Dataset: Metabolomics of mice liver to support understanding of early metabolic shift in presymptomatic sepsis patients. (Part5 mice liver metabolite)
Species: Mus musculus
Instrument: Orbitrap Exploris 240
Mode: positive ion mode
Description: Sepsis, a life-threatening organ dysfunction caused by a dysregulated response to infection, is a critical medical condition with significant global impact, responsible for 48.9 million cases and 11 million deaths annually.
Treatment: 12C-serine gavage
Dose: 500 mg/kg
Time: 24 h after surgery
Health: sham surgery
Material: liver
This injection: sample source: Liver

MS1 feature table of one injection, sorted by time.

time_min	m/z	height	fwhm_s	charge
4.46	269.161	9.8e5	3	1
4.46	290.182	9.7e5	2	-
4.46	261.094	7.2e5	3	1
4.46	239.113	4.7e5	3	-
4.46	244.129	4.4e5	3	-
4.46	256.139	4.0e5	2	-
4.46	145.050	2.2e5	3	-
4.47	204.087	1.3e6	3	1
4.47	126.066	9.2e5	3	-
4.47	236.113	8.3e5	3	-
4.47	186.076	4.2e5	3	-
4.47	258.095	2.5e5	3	-
4.47	349.110	2.4e5	3	-
4.47	344.156	1.8e5	3	-
4.47	144.066	1.8e5	10	-
4.47	126.055	1.8e5	3	-
4.47	295.102	1.7e5	3	-
4.47	304.139	1.6e5	3	-
4.50	318.177	1.1e6	3	-
4.50	260.197	8.6e5	3	1
4.50	336.711	4.9e5	3	-
4.50	274.187	4.2e5	3	-
4.50	295.129	2.4e5	2	-
4.50	473.247	2.0e5	4	-
4.50	388.256	1.5e5	3	-
4.51	195.459	1.1e6	3	-
4.51	667.078	1.1e6	3	1
4.51	308.081	9.7e5	3	2
4.51	227.103	7.1e5	3	1
4.51	223.613	6.5e5	2	2
4.51	331.234	5.2e5	3	-
4.51	217.118	5.1e5	3	1
4.51	289.151	3.4e5	3	-
4.51	130.050	3.1e5	3	-
4.51	116.071	2.7e5	19	-
4.51	245.113	2.3e5	3	-
4.51	484.117	2.2e5	3	-
4.51	635.141	2.2e5	3	-
4.51	666.071	2.0e5	3	-
4.51	244.159	1.5e5	4	-
4.53	214.634	6.3e5	3	-
4.53	438.234	2.9e5	3	-
4.53	428.262	1.8e5	2	-
4.53	452.225	1.5e5	3	-
4.54	523.299	1.4e6	3	1
4.54	118.086	1.0e6	5	-
4.54	289.112	2.7e5	2	-
4.54	204.134	2.5e5	3	-
4.54	322.107	1.6e5	2	-
4.56	317.218	1.6e6	3	1
4.56	208.653	5.8e5	3	2
4.56	384.551	4.7e5	2	3
4.56	416.298	4.0e5	3	-
4.56	175.023	3.7e5	3	-
4.56	484.215	2.2e5	3	-
4.56	252.965	1.9e5	3	-
4.56	276.101	1.9e5	3	-
4.56	251.106	1.7e5	3	-
4.57	252.169	2.8e5	3	-
4.58	360.188	6.6e5	3	1
4.58	229.118	6.3e5	3	-
4.58	382.170	1.7e5	3	-
4.59	104.071	1.4e6	3	-
4.59	262.140	7.8e5	3	-
4.59	319.161	3.5e5	3	-
4.59	297.108	3.1e5	3	-
4.59	351.717	2.8e5	3	-
4.59	290.135	2.5e5	3	-
4.59	197.090	2.4e5	3	-
4.59	282.142	1.6e5	3	-
4.59	272.124	1.5e5	3	-
4.59	143.082	1.4e5	3	-
4.60	511.128	1.3e6	2	-
4.60	344.147	1.3e6	3	1
4.60	283.129	1.1e6	3	-
4.60	86.096	9.7e5	3	1
4.60	345.002	3.7e5	3	1
4.60	255.132	3.4e5	3	-
4.60	215.139	3.3e5	3	-
4.61	306.155	5.6e5	3	-
4.61	468.220	4.7e5	3	-
4.61	150.058	4.2e5	3	1
4.61	283.033	4.2e5	3	-
4.61	217.118	3.6e5	3	-
4.61	133.050	2.7e5	3	-
4.61	243.077	1.9e5	2	-
4.61	255.095	1.6e5	3	-
4.61	444.926	1.6e5	3	-
4.61	120.066	1.4e5	3	-
4.62	292.144	1.3e6	3	1
4.62	90.055	5.3e5	2	-
4.62	277.103	4.2e5	3	-
4.62	350.181	3.3e5	3	1
4.62	219.097	2.7e5	3	-
4.62	130.050	2.4e5	3	-
4.62	241.080	2.0e5	3	-
4.63	222.656	3.7e5	3	-
4.63	88.076	2.6e5	27	-
4.63	331.234	2.6e5	2	-
4.63	248.653	1.8e5	3	-
